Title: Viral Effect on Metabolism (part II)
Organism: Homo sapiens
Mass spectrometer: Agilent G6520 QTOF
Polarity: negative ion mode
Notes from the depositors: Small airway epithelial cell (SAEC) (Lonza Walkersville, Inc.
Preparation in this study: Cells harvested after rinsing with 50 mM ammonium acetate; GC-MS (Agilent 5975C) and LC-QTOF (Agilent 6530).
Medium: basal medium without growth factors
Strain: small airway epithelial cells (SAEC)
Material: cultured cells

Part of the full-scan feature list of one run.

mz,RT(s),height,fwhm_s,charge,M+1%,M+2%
492.295,734,1.7e3,30,-,-,-
173.959,735,3.6e3,117,-,-,-
174.956,735,3.2e3,137,-,-,-
405.318,735,2.0e3,94,-,-,-
477.317,735,1.8e3,32,-,-,-
431.177,735,1.8e3,23,-,-,-
530.303,736,2.6e3,61,-,-,-
334.146,736,2.3e3,73,-,-,-
519.289,736,1.8e3,11,-,-,-
518.294,736,1.8e3,21,-,-,-
399.148,736,1.6e3,10,-,-,-
273.024,737,2.5e3,10,-,-,-
325.198,737,1.9e3,25,-,-,-
625.394,737,1.8e3,90,-,-,-
377.189,737,1.7e3,35,-,-,-
337.224,737,1.7e3,8,-,-,-
502.339,737,1.6e3,12,-,-,-
151.029,738,3.7e3,25,-,-,-
289.079,738,3.4e3,28,-,-,-
132.998,738,2.4e3,132,-,-,-
309.089,738,1.8e3,13,-,-,-
565.318,738,1.8e3,15,-,-,-
531.288,739,3.0e3,116,-,-,-
192.070,739,3.0e3,147,-,-,-
499.276,739,1.6e3,16,-,-,-
392.243,739,1.6e3,16,-,-,-
165.039,740,3.3e3,18,-,-,-
231.981,741,3.1e3,78,-,-,-
273.022,741,2.7e3,7,-,-,-
419.243,741,1.8e3,13,-,-,-
308.099,742,1.8e3,10,-,-,-
635.358,743,3.8e3,113,-,-,-
270.934,743,2.7e3,24,-,-,-
446.254,743,2.6e3,30,-,-,-
468.277,743,2.4e3,41,-,-,-
485.295,743,2.2e3,15,-,-,-
276.051,743,1.7e3,25,-,-,-
689.387,743,1.6e3,53,-,-,-
87.010,743,1.6e3,34,-,-,-
637.347,744,2.6e3,63,-,-,-
